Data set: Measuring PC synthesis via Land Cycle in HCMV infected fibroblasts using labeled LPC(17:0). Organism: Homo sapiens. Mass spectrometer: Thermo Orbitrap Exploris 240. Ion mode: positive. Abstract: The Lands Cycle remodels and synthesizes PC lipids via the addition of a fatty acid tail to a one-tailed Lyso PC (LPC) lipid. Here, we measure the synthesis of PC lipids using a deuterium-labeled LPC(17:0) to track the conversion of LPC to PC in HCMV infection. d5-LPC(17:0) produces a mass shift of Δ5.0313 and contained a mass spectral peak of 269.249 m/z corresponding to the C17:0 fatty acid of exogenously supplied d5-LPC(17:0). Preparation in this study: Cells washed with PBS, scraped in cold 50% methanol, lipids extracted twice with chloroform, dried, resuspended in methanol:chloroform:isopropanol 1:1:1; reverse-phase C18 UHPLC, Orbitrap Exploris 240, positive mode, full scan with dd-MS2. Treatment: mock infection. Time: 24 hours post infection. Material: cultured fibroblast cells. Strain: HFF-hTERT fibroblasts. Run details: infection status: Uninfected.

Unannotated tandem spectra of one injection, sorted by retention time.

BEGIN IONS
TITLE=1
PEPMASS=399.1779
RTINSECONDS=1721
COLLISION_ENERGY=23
60.978 19
66.993 19
78.934 19
139.058 21
203.147 21
265.873 23
289.057 20
292.253 20
307.307 20
399.178 999
END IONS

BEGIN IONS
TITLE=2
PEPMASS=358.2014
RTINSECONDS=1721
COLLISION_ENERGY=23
63.918 835
150.014 783
156.936 865
160.939 770
163.981 999
END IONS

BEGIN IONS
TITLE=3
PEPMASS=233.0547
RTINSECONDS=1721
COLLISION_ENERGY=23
58.962 126
69.903 110
88.978 134
120.024 130
233.055 999
END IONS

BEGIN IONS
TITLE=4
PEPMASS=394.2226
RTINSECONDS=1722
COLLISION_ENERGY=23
68.043 632
88.978 778
165.183 528
202.090 999
247.167 594
END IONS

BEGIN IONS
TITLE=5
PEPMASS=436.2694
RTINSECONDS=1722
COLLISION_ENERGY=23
136.848 823
228.963 973
239.183 999
255.895 841
354.992 895
END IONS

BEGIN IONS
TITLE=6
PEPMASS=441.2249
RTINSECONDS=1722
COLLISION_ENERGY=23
54.588 36
57.717 34
74.071 36
137.879 38
200.662 31
224.652 40
300.556 38
441.225 999
END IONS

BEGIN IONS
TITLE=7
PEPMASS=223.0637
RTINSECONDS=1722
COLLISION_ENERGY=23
70.955 213
207.032 238
223.064 999
END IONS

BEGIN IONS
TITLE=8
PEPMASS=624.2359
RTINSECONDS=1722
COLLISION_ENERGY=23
80.968 899
112.007 996
148.854 854
228.969 999
493.179 991
END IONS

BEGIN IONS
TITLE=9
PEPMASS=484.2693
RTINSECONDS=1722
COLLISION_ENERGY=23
83.942 407
92.874 370
93.098 387
121.916 454
175.936 355
258.928 433
484.276 999
END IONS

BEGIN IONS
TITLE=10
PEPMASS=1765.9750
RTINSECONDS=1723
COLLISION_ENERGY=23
177.618 853
177.811 886
187.841 999
382.449 793
555.887 916
END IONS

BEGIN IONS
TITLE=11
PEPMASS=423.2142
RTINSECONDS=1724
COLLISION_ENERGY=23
53.386 98
80.358 95
80.394 99
84.137 104
92.879 101
97.572 113
106.640 95
106.645 98
123.372 114
126.667 91
135.678 96
248.425 99
397.499 101
423.214 999
END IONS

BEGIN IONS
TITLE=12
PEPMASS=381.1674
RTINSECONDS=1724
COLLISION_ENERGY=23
64.937 49
93.037 56
202.090 93
262.969 51
274.018 59
381.167 999
END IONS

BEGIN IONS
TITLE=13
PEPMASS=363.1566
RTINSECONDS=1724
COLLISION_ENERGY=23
56.924 243
89.875 230
108.943 251
116.842 241
202.089 390
228.969 497
282.263 249
363.157 999
END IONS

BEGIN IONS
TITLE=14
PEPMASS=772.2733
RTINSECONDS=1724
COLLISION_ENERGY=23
156.628 548
202.089 999
207.252 434
223.502 438
END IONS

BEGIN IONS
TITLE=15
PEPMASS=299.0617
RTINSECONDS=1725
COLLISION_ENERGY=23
78.904 999
91.930 814
246.976 954
END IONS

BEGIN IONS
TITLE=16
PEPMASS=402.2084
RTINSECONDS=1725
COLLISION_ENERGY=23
54.022 134
71.882 125
94.132 140
122.975 134
132.943 133
202.078 999
203.082 141
239.834 142
290.316 146
329.386 147
END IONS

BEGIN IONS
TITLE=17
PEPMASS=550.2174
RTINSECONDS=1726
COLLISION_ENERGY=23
104.119 178
154.080 253
202.078 999
228.965 234
292.881 195
313.199 167
314.946 178
387.417 218
450.146 197
END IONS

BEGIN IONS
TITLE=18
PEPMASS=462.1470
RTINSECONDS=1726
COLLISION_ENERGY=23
103.171 176
115.132 183
202.078 999
233.656 226
END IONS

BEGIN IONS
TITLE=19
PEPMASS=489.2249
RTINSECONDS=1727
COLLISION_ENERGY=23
134.882 60
191.139 65
202.078 395
203.083 66
213.258 58
290.086 71
389.740 66
400.860 60
400.986 62
468.844 70
473.038 68
489.225 999
END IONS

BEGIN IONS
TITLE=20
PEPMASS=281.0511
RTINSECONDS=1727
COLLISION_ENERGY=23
130.873 201
202.078 999
234.890 201
244.023 210
276.250 187
281.051 571
END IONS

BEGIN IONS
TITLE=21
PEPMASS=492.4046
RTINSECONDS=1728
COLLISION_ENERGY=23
76.903 181
87.863 175
88.064 159
125.830 167
162.802 183
172.907 183
202.078 999
298.292 183
328.206 170
END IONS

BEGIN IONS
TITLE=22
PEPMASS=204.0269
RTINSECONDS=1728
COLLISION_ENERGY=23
59.046 116
68.102 116
202.078 647
204.027 999
END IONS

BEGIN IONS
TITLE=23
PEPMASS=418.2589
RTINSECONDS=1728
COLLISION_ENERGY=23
57.153 711
66.405 704
76.061 775
95.670 850
114.752 721
127.314 860
128.751 815
137.601 724
139.420 709
164.762 852
164.921 999
316.211 892
END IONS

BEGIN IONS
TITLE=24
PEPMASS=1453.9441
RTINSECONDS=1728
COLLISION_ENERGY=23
160.208 842
265.856 814
314.707 782
318.212 702
363.665 770
633.587 789
756.738 828
1418.919 999
END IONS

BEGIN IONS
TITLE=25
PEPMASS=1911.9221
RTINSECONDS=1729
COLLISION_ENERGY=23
179.523 520
202.089 999
439.824 533
446.590 561
534.612 562
1069.826 609
END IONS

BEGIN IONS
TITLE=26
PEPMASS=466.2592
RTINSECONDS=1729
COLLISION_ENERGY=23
147.904 474
185.785 520
202.089 999
214.069 452
342.129 471
349.111 502
END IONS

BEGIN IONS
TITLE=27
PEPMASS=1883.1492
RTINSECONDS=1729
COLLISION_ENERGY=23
186.978 730
208.392 975
281.557 844
357.103 942
684.111 757
851.284 788
1535.507 999
END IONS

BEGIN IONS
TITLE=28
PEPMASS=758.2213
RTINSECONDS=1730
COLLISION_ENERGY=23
149.045 117
167.056 108
221.085 166
225.044 75
239.095 208
281.051 420
295.103 65
299.062 999
341.019 186
355.070 553
359.029 402
415.037 382
429.089 778
503.107 539
END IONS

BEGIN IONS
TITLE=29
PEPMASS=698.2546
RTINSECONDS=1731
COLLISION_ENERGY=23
75.002 771
86.100 848
137.062 856
221.084 816
228.969 999
239.096 823
267.179 753
350.845 793
END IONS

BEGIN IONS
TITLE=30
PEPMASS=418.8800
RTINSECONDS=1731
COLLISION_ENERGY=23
52.143 995
52.464 848
69.193 878
77.814 939
78.279 848
87.438 876
130.215 870
154.757 924
156.449 932
194.405 897
211.828 926
290.759 941
296.299 999
348.463 926
END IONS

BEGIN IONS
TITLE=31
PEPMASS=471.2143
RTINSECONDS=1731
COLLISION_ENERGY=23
93.948 242
140.048 171
209.778 190
227.181 212
274.785 187
432.464 174
471.214 999
END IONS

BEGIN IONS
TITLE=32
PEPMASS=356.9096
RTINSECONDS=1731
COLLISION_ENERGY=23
142.024 495
202.089 999
204.175 489
206.905 487
214.198 496
245.071 465
321.050 560
END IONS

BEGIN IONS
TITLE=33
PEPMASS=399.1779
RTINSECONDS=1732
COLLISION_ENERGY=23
52.014 23
129.090 21
195.983 21
228.966 28
259.139 19
399.178 999
END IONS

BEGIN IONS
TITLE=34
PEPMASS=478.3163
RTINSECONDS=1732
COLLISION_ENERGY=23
54.011 251
62.010 239
102.120 211
105.105 290
120.868 248
135.870 251
218.231 221
228.971 999
301.868 247
428.102 269
END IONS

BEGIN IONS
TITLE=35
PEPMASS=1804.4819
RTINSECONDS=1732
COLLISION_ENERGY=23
160.312 799
183.248 908
188.531 820
261.975 971
279.192 832
353.308 815
415.470 999
484.669 883
491.072 784
864.071 944
1413.152 962
END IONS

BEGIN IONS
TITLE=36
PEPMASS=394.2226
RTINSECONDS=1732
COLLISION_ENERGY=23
69.932 745
95.022 825
100.930 999
107.090 820
210.207 889
219.023 976
297.857 875
END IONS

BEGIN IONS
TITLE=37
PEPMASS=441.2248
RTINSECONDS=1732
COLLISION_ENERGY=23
202.066 55
227.828 32
287.082 27
369.778 28
441.224 999
END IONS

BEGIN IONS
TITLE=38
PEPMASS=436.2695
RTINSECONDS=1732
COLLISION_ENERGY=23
74.938 567
100.864 577
177.849 661
202.089 999
217.917 589
255.054 580
270.952 638
END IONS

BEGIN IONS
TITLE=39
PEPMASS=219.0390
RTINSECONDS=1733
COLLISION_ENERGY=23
64.961 319
101.938 351
202.090 772
219.039 999
END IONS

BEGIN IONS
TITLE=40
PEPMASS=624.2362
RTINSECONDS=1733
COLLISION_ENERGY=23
68.335 999
70.204 762
70.971 741
91.809 799
98.279 855
124.275 827
235.008 881
410.294 815
END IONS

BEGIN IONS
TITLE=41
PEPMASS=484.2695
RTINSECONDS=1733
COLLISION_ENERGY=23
134.921 629
181.069 729
189.238 721
233.134 817
320.743 849
371.359 771
392.046 715
463.839 732
464.524 845
484.276 999
END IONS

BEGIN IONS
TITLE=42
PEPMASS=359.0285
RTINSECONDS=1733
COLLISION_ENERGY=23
98.135 847
99.046 904
101.973 999
129.016 909
228.971 920
337.163 931
END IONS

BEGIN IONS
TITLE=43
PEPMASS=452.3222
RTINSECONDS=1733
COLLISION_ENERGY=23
56.281 737
57.114 999
68.246 690
78.545 765
89.505 909
92.470 709
137.946 755
END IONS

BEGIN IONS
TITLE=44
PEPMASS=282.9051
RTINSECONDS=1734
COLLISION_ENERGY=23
83.035 994
216.224 879
219.071 999
263.985 902
END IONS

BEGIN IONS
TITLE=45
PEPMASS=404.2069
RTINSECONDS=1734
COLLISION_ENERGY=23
61.040 793
120.950 696
353.947 999
385.361 715
END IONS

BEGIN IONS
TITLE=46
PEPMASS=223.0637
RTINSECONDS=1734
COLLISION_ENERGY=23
50.947 252
52.990 218
71.102 215
135.103 240
190.212 248
195.957 266
197.816 264
219.886 242
223.064 999
END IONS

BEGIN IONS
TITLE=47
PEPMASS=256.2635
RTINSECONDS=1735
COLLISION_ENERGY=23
55.956 6
256.263 999
END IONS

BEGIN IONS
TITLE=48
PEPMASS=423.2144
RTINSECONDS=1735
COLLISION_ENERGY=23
69.903 82
182.074 86
202.066 174
240.088 81
291.686 74
423.214 999
END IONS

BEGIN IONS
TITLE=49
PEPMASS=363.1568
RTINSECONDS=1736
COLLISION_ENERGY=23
132.031 152
200.174 155
228.963 750
228.992 199
233.054 182
240.908 159
266.305 178
272.804 182
281.247 178
363.157 999
END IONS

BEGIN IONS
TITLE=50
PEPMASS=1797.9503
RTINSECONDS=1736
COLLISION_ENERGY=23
150.318 492
202.089 999
213.362 682
709.464 614
841.056 615
844.039 527
861.419 548
1129.594 591
1617.427 737
1792.745 701
END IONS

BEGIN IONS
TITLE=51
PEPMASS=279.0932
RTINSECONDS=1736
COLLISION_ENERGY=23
55.929 50
61.088 55
72.084 61
149.035 55
175.220 50
197.949 59
234.005 62
279.093 999
END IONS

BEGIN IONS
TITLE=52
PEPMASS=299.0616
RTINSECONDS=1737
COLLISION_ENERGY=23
57.972 809
94.100 999
122.025 830
132.139 738
228.187 936
END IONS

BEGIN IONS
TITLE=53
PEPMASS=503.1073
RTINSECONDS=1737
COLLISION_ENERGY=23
78.879 255
98.928 270
131.986 296
281.051 341
299.062 947
341.156 241
415.038 999
477.033 255
END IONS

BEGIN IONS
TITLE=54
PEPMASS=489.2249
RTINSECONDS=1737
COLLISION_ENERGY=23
86.869 81
130.102 73
222.029 65
225.869 66
228.961 205
287.881 61
489.224 999
END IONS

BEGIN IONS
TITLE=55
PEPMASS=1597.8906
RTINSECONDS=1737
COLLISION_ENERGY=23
197.395 298
202.089 566
228.966 999
281.653 291
291.462 260
292.808 258
END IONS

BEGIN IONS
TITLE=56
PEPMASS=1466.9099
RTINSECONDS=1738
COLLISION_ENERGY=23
235.295 819
336.228 736
474.260 792
680.174 832
711.028 999
END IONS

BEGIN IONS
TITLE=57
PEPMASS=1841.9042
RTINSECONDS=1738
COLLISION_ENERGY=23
153.888 860
156.137 809
249.886 845
293.871 853
372.695 970
382.753 839
441.242 839
543.052 781
577.569 869
588.390 780
903.679 999
943.429 814
1097.307 820
1533.214 835
END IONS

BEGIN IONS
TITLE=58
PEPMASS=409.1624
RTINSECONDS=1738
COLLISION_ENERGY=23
78.874 304
84.011 314
249.089 320
258.724 331
259.309 389
284.783 289
380.119 336
409.164 999
END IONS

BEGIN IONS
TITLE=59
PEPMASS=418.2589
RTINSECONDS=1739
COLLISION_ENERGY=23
53.189 853
61.581 810
62.656 940
68.464 859
68.887 798
84.167 824
162.234 857
176.321 885
209.704 857
279.501 962
279.793 999
283.543 812
END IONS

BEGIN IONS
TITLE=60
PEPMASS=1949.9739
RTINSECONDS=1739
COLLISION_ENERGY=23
189.687 768
228.969 774
232.895 716
485.618 731
624.350 818
628.598 759
663.931 785
779.405 773
863.979 689
1061.163 795
1697.242 999
END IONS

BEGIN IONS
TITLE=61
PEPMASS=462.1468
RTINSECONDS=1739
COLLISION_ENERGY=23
173.027 850
247.992 831
392.304 954
409.824 818
438.531 999
END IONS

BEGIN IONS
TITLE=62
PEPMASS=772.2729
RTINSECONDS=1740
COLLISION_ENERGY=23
80.948 808
178.168 710
190.064 658
228.966 999
260.753 803
306.819 788
377.034 876
551.693 850
589.461 768
END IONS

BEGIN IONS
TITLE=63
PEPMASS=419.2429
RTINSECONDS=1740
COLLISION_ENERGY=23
90.112 919
94.955 891
106.072 890
110.930 753
218.228 999
END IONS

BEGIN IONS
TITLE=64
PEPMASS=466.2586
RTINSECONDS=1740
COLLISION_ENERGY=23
61.910 569
140.137 610
150.029 523
185.095 559
202.089 999
260.808 555
369.711 560
406.192 638
END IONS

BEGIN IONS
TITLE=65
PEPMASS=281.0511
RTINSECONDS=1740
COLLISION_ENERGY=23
57.078 378
62.963 375
84.042 458
89.990 420
104.106 478
109.991 398
127.927 468
281.052 999
END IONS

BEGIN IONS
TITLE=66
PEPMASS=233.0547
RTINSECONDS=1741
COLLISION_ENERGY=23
167.009 165
174.845 148
202.089 334
233.054 999
END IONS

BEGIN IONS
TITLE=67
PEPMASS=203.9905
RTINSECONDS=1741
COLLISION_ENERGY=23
51.024 150
73.984 163
82.091 152
136.984 143
202.078 999
203.991 966
END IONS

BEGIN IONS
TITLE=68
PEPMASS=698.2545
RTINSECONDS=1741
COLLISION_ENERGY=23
101.026 201
103.023 177
127.094 168
130.937 196
168.205 171
202.078 999
406.453 221
432.389 271
483.095 227
537.468 180
636.751 192
END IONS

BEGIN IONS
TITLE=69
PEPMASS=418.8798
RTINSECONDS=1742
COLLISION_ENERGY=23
91.049 206
149.176 165
202.078 999
203.081 314
206.151 246
228.970 211
243.748 178
302.722 207
305.772 200
350.994 216
398.763 188
END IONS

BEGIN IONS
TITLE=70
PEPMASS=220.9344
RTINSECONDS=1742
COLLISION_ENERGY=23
84.960 174
90.977 656
175.150 164
202.078 999
END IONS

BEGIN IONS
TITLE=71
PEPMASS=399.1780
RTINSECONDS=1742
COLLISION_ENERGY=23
134.065 19
202.078 116
246.090 18
399.178 999
END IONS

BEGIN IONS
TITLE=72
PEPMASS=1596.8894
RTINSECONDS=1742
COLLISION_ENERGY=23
195.299 195
202.078 999
213.945 193
319.936 192
408.642 190
431.079 179
555.628 196
589.573 197
1359.195 227
END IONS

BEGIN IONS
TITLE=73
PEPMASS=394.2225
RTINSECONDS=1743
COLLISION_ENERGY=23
60.901 223
156.934 203
200.854 197
202.078 999
203.083 216
311.067 224
339.701 206
END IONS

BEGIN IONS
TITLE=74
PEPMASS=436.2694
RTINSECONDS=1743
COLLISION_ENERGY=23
99.079 147
126.132 155
177.986 138
202.078 999
228.963 197
END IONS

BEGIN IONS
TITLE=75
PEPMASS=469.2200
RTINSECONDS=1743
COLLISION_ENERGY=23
75.944 138
116.873 167
139.136 161
202.078 999
255.220 142
268.154 177
452.959 159
469.218 731
END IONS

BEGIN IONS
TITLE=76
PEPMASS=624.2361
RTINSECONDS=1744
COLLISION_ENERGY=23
65.987 659
77.979 649
78.963 781
102.132 780
228.966 999
272.849 595
313.012 622
336.006 603
607.435 559
END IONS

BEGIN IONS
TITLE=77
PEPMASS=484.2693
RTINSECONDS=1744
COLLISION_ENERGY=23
55.909 397
56.024 398
130.165 408
295.894 458
484.275 999
END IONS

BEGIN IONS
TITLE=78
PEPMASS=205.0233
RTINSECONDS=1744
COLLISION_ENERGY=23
54.004 72
60.065 74
66.024 75
88.978 92
202.791 85
205.023 999
END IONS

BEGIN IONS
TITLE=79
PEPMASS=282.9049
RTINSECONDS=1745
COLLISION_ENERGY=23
50.171 925
57.844 908
70.424 891
71.370 879
83.621 963
87.845 999
88.978 985
119.359 931
167.764 996
227.159 982
END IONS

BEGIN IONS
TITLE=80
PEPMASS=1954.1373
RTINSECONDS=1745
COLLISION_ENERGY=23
290.686 930
413.064 970
611.064 864
797.898 999
804.371 846
949.312 791
1669.135 844
1878.651 892
END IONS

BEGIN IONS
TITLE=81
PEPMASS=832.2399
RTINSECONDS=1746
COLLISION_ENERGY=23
166.125 77
221.085 130
239.095 157
281.051 113
283.202 70
299.061 376
326.276 79
331.869 76
355.070 999
355.092 82
415.039 209
429.088 178
503.108 142
526.833 92
END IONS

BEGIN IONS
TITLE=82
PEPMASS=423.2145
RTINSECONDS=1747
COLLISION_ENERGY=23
54.024 76
57.956 78
279.942 69
423.214 999
END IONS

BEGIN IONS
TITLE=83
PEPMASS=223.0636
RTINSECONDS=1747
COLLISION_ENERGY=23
53.068 253
68.082 249
181.900 247
202.089 320
223.064 999
END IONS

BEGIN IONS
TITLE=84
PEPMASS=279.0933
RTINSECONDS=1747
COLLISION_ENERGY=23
85.901 48
126.892 54
169.008 57
206.102 67
279.093 999
END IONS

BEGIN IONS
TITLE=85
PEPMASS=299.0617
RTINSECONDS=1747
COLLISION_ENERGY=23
115.917 272
118.914 290
120.101 280
121.035 278
184.997 232
202.090 595
211.894 332
225.128 313
228.961 999
END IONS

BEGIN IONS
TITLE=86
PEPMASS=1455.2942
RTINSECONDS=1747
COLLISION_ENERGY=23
194.032 754
202.089 999
228.974 727
256.296 841
312.686 663
345.770 872
396.875 749
905.406 764
915.947 739
1066.521 803
END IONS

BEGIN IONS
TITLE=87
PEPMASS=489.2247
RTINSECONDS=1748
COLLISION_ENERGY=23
60.051 56
89.084 58
125.890 52
202.090 110
228.966 105
281.123 51
297.915 56
437.690 62
489.226 999
END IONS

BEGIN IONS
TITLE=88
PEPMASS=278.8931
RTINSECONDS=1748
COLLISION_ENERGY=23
106.096 999
140.027 917
273.902 925
END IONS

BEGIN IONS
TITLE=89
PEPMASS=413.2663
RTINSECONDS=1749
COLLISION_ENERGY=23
78.998 147
95.116 111
181.034 131
228.969 588
273.052 119
318.376 117
413.265 999
END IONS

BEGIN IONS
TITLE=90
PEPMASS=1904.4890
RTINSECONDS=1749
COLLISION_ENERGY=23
190.007 807
251.694 840
402.252 839
407.397 855
413.371 763
427.377 866
845.368 794
980.333 874
1379.150 830
1513.554 999
END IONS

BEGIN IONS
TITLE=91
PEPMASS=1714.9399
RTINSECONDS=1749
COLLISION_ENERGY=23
150.943 843
194.268 792
262.581 855
305.625 864
312.157 999
END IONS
